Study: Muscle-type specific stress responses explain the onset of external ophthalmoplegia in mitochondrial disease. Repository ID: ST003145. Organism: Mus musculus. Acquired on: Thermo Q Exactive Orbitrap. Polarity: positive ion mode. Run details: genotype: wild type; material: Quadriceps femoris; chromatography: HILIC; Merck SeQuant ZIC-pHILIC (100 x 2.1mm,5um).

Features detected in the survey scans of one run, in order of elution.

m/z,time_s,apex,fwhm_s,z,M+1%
115.087,649,7.6e5,10,-,-
133.097,649,6.8e5,12,-,-
387.191,649,4.6e5,9,-,-
158.093,649,4.0e5,12,-,-
306.059,649,2.9e5,8,-,-
130.098,649,2.7e5,12,-,-
114.055,649,2.2e5,12,-,-
152.049,649,2.0e5,10,-,-
331.172,649,1.8e5,8,-,-
85.028,649,1.6e5,10,-,-
401.060,649,1.4e5,24,-,-
196.080,649,1.4e5,13,-,-
196.170,649,1.4e5,27,-,-
129.066,649,1.3e5,15,-,-
173.021,651,2.0e6,9,-,-
160.074,651,3.8e5,10,-,-
200.103,651,3.6e5,10,-,-
226.038,651,2.6e5,7,-,-
232.093,651,2.1e5,12,-,-
84.044,651,1.9e5,14,-,-
309.227,651,1.7e5,29,-,-
176.097,652,1.9e6,7,-,-
159.071,652,6.3e5,9,-,-
176.091,652,3.4e5,10,-,-
176.166,652,3.4e5,10,-,-
268.982,652,3.2e5,9,-,-
400.075,652,2.3e5,6,-,-
518.219,652,1.8e5,7,-,-
227.073,652,1.3e5,12,-,-
284.053,653,7.6e5,10,-,-
141.066,653,2.7e5,12,-,-
343.143,653,1.8e5,13,-,-
500.139,653,1.7e5,5,-,-
228.063,653,1.6e5,10,-,-
573.142,653,1.5e5,8,-,-
246.080,653,1.4e5,16,-,-
231.027,654,1.5e6,9,-,-
116.011,654,1.1e6,9,-,-
116.071,654,9.7e5,26,-,-
205.082,654,8.6e5,15,1,9
176.112,654,8.4e5,9,-,-
195.005,654,6.4e5,11,-,-
98.984,654,6.3e5,12,-,-
248.053,654,6.0e5,10,-,-
258.109,654,4.2e5,12,-,-
116.143,654,3.0e5,12,-,-
202.107,654,2.9e5,7,-,-
298.097,654,2.7e5,12,-,-
159.082,654,2.4e5,9,-,-
259.092,654,2.4e5,9,-,-
212.105,654,2.3e5,21,-,-
140.011,654,2.3e5,5,-,-
136.062,654,2.2e5,16,-,-
115.039,654,2.1e5,12,-,-
300.084,654,2.0e5,8,-,-
139.018,654,2.0e5,27,-,-
111.092,654,2.0e5,19,-,-
441.100,654,1.8e5,11,-,-
133.050,654,1.7e5,9,-,-
227.066,654,1.6e5,8,-,-
276.119,655,1.9e6,10,1,12
325.113,655,1.8e6,19,-,-
342.070,655,1.0e6,11,1,10
212.043,655,9.3e5,8,-,-
302.064,655,6.8e5,10,-,-
339.070,655,6.6e5,9,-,-
376.145,655,3.8e5,13,-,-
362.999,655,3.7e5,8,-,-
324.059,655,2.9e5,11,-,-
89.071,655,2.2e5,12,-,-
329.005,655,2.2e5,27,-,-
625.115,655,1.8e5,7,-,-
209.154,655,1.7e5,17,-,-
270.101,656,1.8e6,9,-,-
332.156,656,1.6e6,9,1,11
190.107,656,8.2e5,36,-,-
315.059,656,5.8e5,9,-,-
608.088,656,4.0e5,12,1,21
615.154,656,3.3e5,11,1,29
172.116,656,2.5e5,27,-,-
130.061,656,2.5e5,8,-,-
195.088,656,2.3e5,35,-,-
282.118,656,2.3e5,12,-,-
443.134,656,2.0e5,12,-,-
667.158,656,1.8e5,8,-,-
193.134,656,1.6e5,20,-,-
342.139,658,9.6e5,15,-,-
163.060,658,4.0e5,19,-,-
365.105,658,3.5e5,16,-,-
145.050,658,2.9e5,21,-,-
204.087,658,2.6e5,21,-,-
329.149,658,1.7e5,11,-,-
260.053,658,1.4e5,8,-,-
399.144,659,2.5e6,15,1,16
59.061,659,2.2e6,28,1,4
123.055,659,1.8e6,50,-,-
82.053,659,1.7e6,24,-,-
61.040,659,1.4e6,29,-,-
388.181,659,1.1e6,11,1,17
72.081,659,6.7e5,30,-,-
123.040,659,6.5e5,18,-,-
130.159,659,3.4e5,18,-,-
113.107,659,3.2e5,27,-,-
85.028,659,3.1e5,12,-,-
144.982,659,2.8e5,26,-,-
101.035,659,2.6e5,8,-,-
164.067,659,2.5e5,14,-,-
114.091,659,2.0e5,22,-,-
146.081,659,2.0e5,58,-,-
119.058,659,2.0e5,7,-,-
117.102,659,1.9e5,19,-,-
324.129,659,1.8e5,19,-,-
127.039,659,1.8e5,16,-,-
702.265,659,1.7e5,9,-,-
381.079,660,2.3e6,22,1,16
137.046,660,1.8e6,4,-,-
187.071,660,5.1e5,8,-,-
257.153,660,1.9e5,22,-,-
250.093,660,1.7e5,18,-,-
191.066,661,4.3e5,8,-,-
177.087,661,4.0e5,8,-,-
326.116,661,2.4e5,19,-,-
284.197,661,2.1e5,27,-,-
244.093,661,1.4e5,11,-,-
322.125,661,1.4e5,6,-,-
262.103,662,1.1e6,8,1,9
148.097,662,1.0e6,11,-,-
162.076,662,5.8e5,9,-,-
139.123,662,4.2e5,36,-,-
275.172,662,2.0e5,8,-,-
130.086,662,1.8e5,29,-,-
255.064,662,1.6e5,6,-,-
343.124,662,1.4e5,20,-,-
313.151,663,8.2e5,7,-,-
132.080,663,7.3e5,9,-,-
212.087,663,2.4e5,14,-,-
104.071,665,2.5e6,5,-,-
691.170,665,8.5e5,7,1,27
303.178,665,2.0e5,8,-,-
232.129,665,1.6e5,7,-,-
387.010,666,1.7e6,20,-,-
347.229,666,8.4e5,12,1,15
235.092,666,7.7e5,8,-,-
427.031,666,2.6e5,8,-,-
137.036,666,1.9e5,14,-,-
137.003,667,2.2e5,17,-,-
575.161,667,1.6e5,17,-,-
77.454,668,1.7e6,8,-,-
349.072,668,1.5e6,15,-,-
137.050,668,8.9e5,12,-,-
150.091,668,1.7e5,20,-,-
578.090,668,1.5e5,17,-,-
735.056,668,1.4e5,15,-,-
428.037,669,1.1e6,22,1,19
119.035,669,6.5e5,13,-,-
77.566,669,4.1e5,6,-,-
504.124,669,3.5e5,19,-,-
306.264,669,1.4e5,48,-,-
138.043,670,1.9e6,15,-,-
233.067,672,2.0e6,14,1,12
142.026,672,7.5e5,5,-,-
77.453,672,6.9e5,7,-,-
97.027,672,6.0e5,14,-,-
87.262,672,5.3e5,14,-,-
366.080,672,5.3e5,15,-,-
320.092,672,4.4e5,21,-,-
115.039,672,3.7e5,14,-,-
133.050,672,2.0e5,12,-,-
412.051,672,2.0e5,19,-,-
349.751,672,1.6e5,14,-,-
137.042,673,9.0e5,9,-,-
98.984,673,6.7e5,15,-,-
349.019,673,5.7e5,14,-,-
241.049,673,5.3e5,10,-,-
178.072,673,1.4e5,16,-,-
114.055,673,1.4e5,17,-,-
231.027,674,2.5e6,17,1,8
137.051,674,1.7e6,8,-,-
137.052,674,8.6e5,9,-,-
137.053,674,5.1e5,7,-,-
139.050,674,3.2e5,17,-,-
137.088,674,2.3e5,15,-,-
349.007,674,2.1e5,8,-,-
98.032,674,2.0e5,6,-,-
233.113,675,3.5e5,10,-,-
384.150,675,3.0e5,12,-,-
331.044,675,2.2e5,14,-,-
388.014,675,1.8e5,20,-,-
474.069,675,1.8e5,19,-,-
142.027,676,1.6e6,8,-,-
490.074,676,1.5e6,9,1,16
371.037,676,5.4e5,20,-,-
452.118,676,4.1e5,14,-,-
560.143,676,3.8e5,17,-,-
262.151,676,2.2e5,11,-,-
221.077,676,1.9e5,10,-,-
338.077,676,1.6e5,8,-,-
394.112,677,9.9e5,21,1,13
146.027,677,2.9e5,25,-,-
309.227,677,1.3e5,20,-,-
